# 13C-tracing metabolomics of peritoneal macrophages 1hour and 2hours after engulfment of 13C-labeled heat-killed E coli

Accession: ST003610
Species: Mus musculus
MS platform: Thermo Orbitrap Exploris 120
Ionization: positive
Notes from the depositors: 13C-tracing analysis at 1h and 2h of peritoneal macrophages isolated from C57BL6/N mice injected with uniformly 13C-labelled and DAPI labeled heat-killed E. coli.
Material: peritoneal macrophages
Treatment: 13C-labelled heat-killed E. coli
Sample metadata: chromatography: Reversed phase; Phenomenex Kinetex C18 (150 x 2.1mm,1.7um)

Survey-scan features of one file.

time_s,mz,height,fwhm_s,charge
2,81.521,9.4e5,2,-
3,99.531,2.9e5,2,-
4,81.521,9.6e5,2,-
4,109.522,7.7e4,30,-
4,89.008,1.6e5,28,-
5,98.014,2.8e5,29,-
5,94.045,2.6e5,29,-
6,90.507,3.7e5,3,-
6,90.009,1.3e5,23,-
6,81.521,9.7e5,1,-
6,102.034,5.3e5,2,-
6,68.994,8.4e4,17,-
7,81.521,9.4e5,3,-
9,101.011,5.5e4,7,-
9,81.521,9.4e5,3,-
10,90.507,4.9e5,4,-
10,91.505,1.9e5,30,-
10,112.018,6.2e5,12,-
10,78.999,6.1e4,23,-
12,184.986,4.1e5,32,-
12,112.520,5.4e4,3,-
12,102.034,5.2e5,11,-
12,158.986,6.2e4,19,-
13,119.528,9.9e4,29,-
13,113.964,5.8e5,7,-
13,186.981,1.6e5,31,-
13,117.960,7.1e4,28,-
14,81.521,9.0e5,2,-
14,90.507,5.4e5,11,-
15,202.078,7.3e5,2,-
15,176.972,4.8e5,9,-
15,113.017,9.1e4,29,-
15,100.510,9.4e5,14,-
15,186.956,6.8e5,10,-
15,111.522,1.5e5,28,-
15,101.011,5.9e4,2,-
16,81.521,9.6e5,5,-
16,182.985,6.2e5,12,-
16,140.996,7.4e4,27,-
16,161.970,7.5e4,27,-
16,101.509,1.3e5,28,-
17,101.012,6.1e4,4,-
17,112.018,6.0e5,8,-
17,100.014,1.5e5,27,-
18,108.518,9.0e4,27,-
19,110.020,8.7e5,3,-
19,113.964,5.9e5,9,-
19,156.991,1.1e5,29,-
20,149.956,8.6e4,22,-
21,383.331,8.8e4,1,-
21,99.531,3.0e5,6,-
22,101.011,5.4e4,6,-
22,81.521,9.3e5,1,-
22,159.965,8.0e4,22,-
22,112.520,5.8e4,4,-
23,130.967,2.3e5,26,-
23,102.034,5.2e5,7,-
23,303.884,7.9e4,23,-
23,186.956,8.0e5,9,-
23,202.078,7.6e5,8,-
23,146.961,6.6e4,24,-
24,81.521,9.4e5,3,-
24,176.972,5.7e5,10,-
24,101.011,5.4e4,8,-
24,202.078,7.4e5,2,-
25,112.018,5.1e5,1,-
25,128.951,1.8e5,16,-
25,100.510,8.6e5,6,-
25,99.531,2.9e5,2,-
25,156.966,1.6e5,25,-
26,90.507,4.3e5,8,-
26,201.008,3.2e5,26,-
27,112.018,5.1e5,4,-
27,169.977,1.1e5,24,-
27,159.962,5.6e4,24,-
27,182.985,6.6e5,8,-
27,128.951,1.8e5,7,-
27,110.020,8.5e5,7,-
27,186.956,8.1e5,8,1
27,113.964,5.5e5,8,-
27,171.993,3.5e5,19,-
28,236.939,7.9e4,23,-
29,102.034,5.0e5,2,-
29,90.009,1.1e5,5,-
29,81.521,9.0e5,2,-
30,199.988,3.0e5,25,1
30,204.967,1.2e5,24,-
30,100.510,7.9e5,1,-
30,148.977,2.6e5,23,-
31,81.521,8.8e5,2,-
31,110.020,8.1e5,2,-
31,118.528,1.3e5,7,-
31,176.972,5.6e5,6,-
32,246.789,1.4e5,2,3
32,71.529,8.6e4,1,-
32,142.590,5.4e5,2,-
33,166.114,2.7e5,2,-
33,250.961,2.6e5,2,1
33,255.939,1.5e5,1,-
33,224.989,1.4e5,1,-
33,216.632,1.3e5,2,-
33,75.032,1.3e5,2,-
33,104.542,1.2e5,2,-
33,141.006,9.8e4,2,-
33,127.003,8.5e4,2,-
33,134.076,8.4e4,2,-
33,286.958,7.9e4,2,-
33,147.516,7.8e4,2,-
33,202.629,6.8e4,2,-
33,103.561,1.2e6,2,-
33,223.989,1.1e6,2,-
33,74.033,1.0e6,2,-
33,239.967,8.2e5,1,1
33,141.051,6.9e5,2,1
33,82.014,6.6e5,2,1
33,110.542,4.4e5,2,-
33,71.529,4.2e5,2,-
33,82.022,3.8e5,2,-
33,91.045,3.6e5,2,-
33,333.003,3.4e5,2,1
33,103.552,3.4e5,2,-
33,103.051,2.8e5,2,-
33,95.546,2.6e5,2,-
33,216.951,2.2e5,1,-
33,260.010,2.0e5,1,-
33,235.000,1.8e5,2,-
33,99.034,1.6e5,2,-
33,82.039,1.5e5,2,-
33,70.514,1.4e5,1,-
33,283.026,1.3e5,1,-
33,104.061,1.3e5,2,-
33,325.965,1.3e5,1,-
33,227.944,1.3e5,2,-
33,101.096,1.1e5,2,-
33,222.152,1.1e5,2,-
33,104.062,9.9e4,1,-
33,234.961,8.8e4,1,-
33,147.573,8.8e4,1,-
33,339.509,8.7e4,2,-
33,170.041,8.5e4,1,-
33,92.053,8.5e4,2,-
33,191.116,8.4e4,2,-
33,143.091,8.1e4,2,-
33,215.145,8.0e4,2,-
33,254.987,7.9e4,1,-
33,258.963,7.7e4,2,-
33,214.640,6.7e4,1,-
33,340.916,6.7e4,1,-
33,79.519,6.7e4,1,-
33,201.645,6.3e4,2,-
33,119.014,5.9e4,2,-
33,282.031,5.3e4,1,-
33,143.997,1.1e6,2,-
33,100.025,1.1e6,1,1
33,156.593,9.2e5,2,2
33,91.028,8.2e5,2,-
33,146.030,6.6e5,2,1
33,84.038,6.5e5,2,-
33,72.028,6.2e5,2,-
33,257.977,5.2e5,1,-
33,124.041,4.7e5,2,-
33,111.010,4.6e5,2,-
33,95.061,4.6e5,2,-
33,96.553,3.7e5,2,-
33,111.550,3.3e5,2,-
33,84.960,3.1e5,2,-
33,103.053,2.9e5,1,-
33,92.522,2.8e5,2,-
33,244.947,2.7e5,2,1
33,168.051,2.6e5,2,-
33,225.987,2.6e5,1,-
33,111.039,2.3e5,2,-
33,92.043,2.2e5,1,-
33,139.527,2.1e5,2,-
33,97.992,2.0e5,2,-
33,113.084,2.0e5,1,-
33,192.111,2.0e5,2,-
33,103.055,1.9e5,1,-
33,218.984,1.9e5,1,-
33,71.530,1.9e5,2,-
33,104.560,1.7e5,1,-
33,138.108,1.6e5,3,-
33,309.987,1.5e5,2,-
33,170.066,1.5e5,2,-
33,118.035,1.5e5,1,-
33,136.008,1.4e5,1,-
33,129.594,1.4e5,2,-
33,164.067,1.3e5,2,-
33,91.024,1.2e5,1,-
33,280.993,1.2e5,1,-
33,185.023,1.1e5,2,-
33,90.028,1.1e5,2,-
33,187.056,9.6e4,1,-
33,162.007,9.2e4,1,-
33,260.142,9.0e4,2,-
33,255.944,8.6e4,1,-
33,165.051,8.4e4,2,-
33,259.975,8.3e4,1,-
33,309.975,7.4e4,1,-
33,155.003,7.3e4,2,-
33,149.597,7.2e4,2,-
33,89.107,7.1e4,1,-
33,209.624,7.0e4,2,-
33,103.073,5.6e4,1,-
33,258.145,7.6e5,1,-
33,102.571,7.3e5,1,-
33,129.020,7.3e5,1,1
33,124.584,5.9e5,1,-
33,108.571,3.8e5,1,-
33,88.023,3.7e5,2,-
33,92.541,2.1e5,2,-
33,170.047,1.9e5,1,-
33,80.034,1.7e5,2,-
33,89.545,1.5e5,2,-
33,131.082,1.5e5,1,-
33,139.018,1.0e5,1,-
33,104.031,9.7e4,1,-
33,76.039,8.8e4,1,-
33,81.014,7.2e4,2,-
33,307.954,6.6e4,2,-
33,114.559,6.3e4,2,-
33,211.984,5.8e4,1,-
33,282.491,5.3e4,1,-
34,262.151,9.7e5,1,1
34,129.576,8.7e5,1,-
34,248.161,8.5e5,2,1
34,131.579,7.5e5,1,-
34,243.109,7.3e5,1,-
34,232.140,6.0e5,2,-
34,138.089,5.5e5,2,-
34,275.171,5.1e5,2,1
34,213.098,4.9e5,1,-
34,115.579,4.8e5,1,-
34,261.156,3.8e5,1,-
34,163.084,3.7e5,1,-
34,123.582,3.5e5,2,-
34,289.162,3.4e5,1,-
34,284.135,2.3e5,1,-
34,114.061,2.3e5,1,-
34,163.108,2.2e5,1,-
34,122.058,2.1e5,1,-
34,276.155,2.1e5,1,-
34,244.129,2.0e5,1,-
34,122.574,1.9e5,2,-
34,129.582,1.8e5,1,-
34,272.135,1.7e5,1,-
34,129.102,1.7e5,2,-
34,286.151,1.6e5,1,-
34,87.081,1.6e5,2,-
34,267.629,1.5e5,1,-
34,138.581,1.5e5,1,-
34,118.078,1.4e5,1,-
34,92.044,1.2e5,1,-
34,149.953,1.1e5,2,-
34,231.140,1.0e5,2,-
34,267.109,8.6e4,1,-
34,173.092,8.0e4,1,-
34,145.085,6.6e4,1,-
34,116.071,6.1e5,1,-
34,257.124,3.9e5,1,-
34,115.087,3.3e5,1,-
34,153.133,3.3e5,1,-
34,276.167,3.0e5,3,-
34,146.165,2.6e5,5,-
34,138.587,2.5e5,1,-
34,215.088,2.4e5,1,-
34,325.161,2.3e5,1,-
34,143.579,2.1e5,1,-
34,244.166,1.9e5,3,-
34,116.574,1.5e5,1,-
34,303.178,1.4e5,1,-
34,298.097,1.3e5,1,-
34,80.050,8.9e4,1,-
34,250.122,6.4e4,1,-
34,204.957,1.1e6,1,-
34,288.921,6.7e5,1,-
34,134.069,4.4e5,2,-
34,226.117,1.4e5,1,-
34,408.919,1.1e6,1,1
34,169.095,9.4e5,2,-
34,177.061,9.3e5,2,-
34,476.907,7.3e5,1,1
34,544.894,7.0e5,1,1
34,220.934,5.7e5,1,-
34,612.882,5.3e5,1,-
34,680.869,4.8e5,1,-
34,259.064,4.8e5,1,-
34,313.036,4.5e5,2,-
34,748.857,3.9e5,1,-
34,816.844,3.2e5,1,-
34,155.079,3.2e5,1,-
34,274.942,2.9e5,1,-
34,356.910,2.9e5,1,-
34,492.884,2.8e5,1,-
34,136.146,2.4e5,3,-
34,131.129,2.2e5,2,-
34,884.832,2.0e5,1,-
34,764.833,1.9e5,1,-
34,696.845,1.8e5,1,-
34,240.132,1.7e5,2,-
34,342.929,1.5e5,1,-
34,268.138,7.9e4,1,-
35,327.052,9.1e5,2,-
35,188.176,7.8e5,3,-
35,463.027,5.8e5,2,-
35,531.014,5.1e5,1,-
35,395.039,4.7e5,1,-
35,200.041,3.6e5,2,-
35,599.002,3.4e5,1,-
35,666.989,3.1e5,1,-
35,516.998,2.6e5,1,-
35,734.977,2.5e5,1,-
35,767.841,2.4e5,1,-
35,628.858,2.3e5,1,-
35,245.048,2.3e5,1,-
35,449.011,2.2e5,1,-
35,869.823,2.1e5,1,-
35,699.855,2.1e5,1,-
35,793.848,2.1e5,1,-
35,381.023,2.1e5,1,-
35,726.907,2.1e5,1,-
35,801.835,2.1e5,1,-
35,584.986,2.1e5,1,-
35,691.867,1.9e5,1,-
35,802.964,1.9e5,1,-
35,733.848,1.8e5,1,-
35,336.015,1.8e5,1,-
35,720.962,1.6e5,1,-
35,665.860,1.5e5,1,-
35,759.854,1.4e5,1,-
35,835.829,1.4e5,1,-
35,268.028,1.3e5,1,-
35,616.939,1.3e5,1,-
35,170.092,1.2e5,3,-
35,185.115,8.9e4,1,-
35,600.883,1.1e6,1,-
35,914.813,1.1e6,1,-
35,872.832,1.1e6,1,-
35,608.869,8.4e5,1,-
35,940.820,8.1e5,1,-
35,948.807,7.8e5,1,-
35,974.814,6.3e5,1,-
35,779.340,6.1e5,1,2
35,703.366,5.6e5,1,-
35,711.352,5.6e5,1,2
35,813.334,5.6e5,1,2
35,737.359,5.5e5,1,2
35,745.346,5.5e5,1,2
35,847.327,5.4e5,1,-
35,669.372,5.3e5,1,2
35,635.378,4.9e5,1,-
35,956.794,4.7e5,1,-
35,78.096,4.7e5,1,-
35,805.347,4.0e5,1,-
35,85.651,3.7e5,1,-
35,178.059,3.6e5,2,-
35,677.359,3.5e5,1,2
35,643.365,3.1e5,1,-
35,839.340,3.1e5,1,-
35,787.327,2.9e5,1,-
35,915.315,2.7e5,1,-
35,941.322,2.4e5,1,-
35,93.205,2.3e5,1,-
35,161.128,1.9e5,3,-
35,725.861,1.7e5,1,-
35,903.816,1.5e5,1,-
35,355.058,1.5e5,1,-
35,559.020,1.4e5,1,-
35,471.991,1.2e5,1,-
35,140.068,9.6e4,2,-
35,193.131,9.5e4,2,-
35,298.187,7.3e4,2,-
35,684.844,1.2e6,1,-
35,820.819,1.2e6,1,-
35,462.862,1.1e6,1,-
35,394.874,9.6e5,1,-
35,888.806,8.0e5,1,-
35,666.825,7.6e5,1,-
35,530.849,7.2e5,1,-
35,598.837,7.1e5,1,-
35,726.825,6.1e5,1,-
35,70.542,5.8e5,1,-
35,802.799,5.6e5,1,1
35,734.812,5.6e5,1,-
35,771.353,5.6e5,1,-
35,326.887,4.9e5,1,-
35,794.812,4.4e5,1,-
35,881.321,4.1e5,1,2
35,189.135,4.1e5,2,-
35,753.333,3.8e5,1,2
35,425.215,3.7e5,2,-
35,870.787,3.3e5,1,-
35,190.912,3.0e5,1,-
35,889.308,3.0e5,1,-
35,197.101,2.9e5,2,-
35,821.321,2.3e5,1,-
35,312.911,2.3e5,1,-
35,260.898,2.2e5,1,-
35,176.122,2.2e5,3,-
35,176.936,2.0e5,1,-
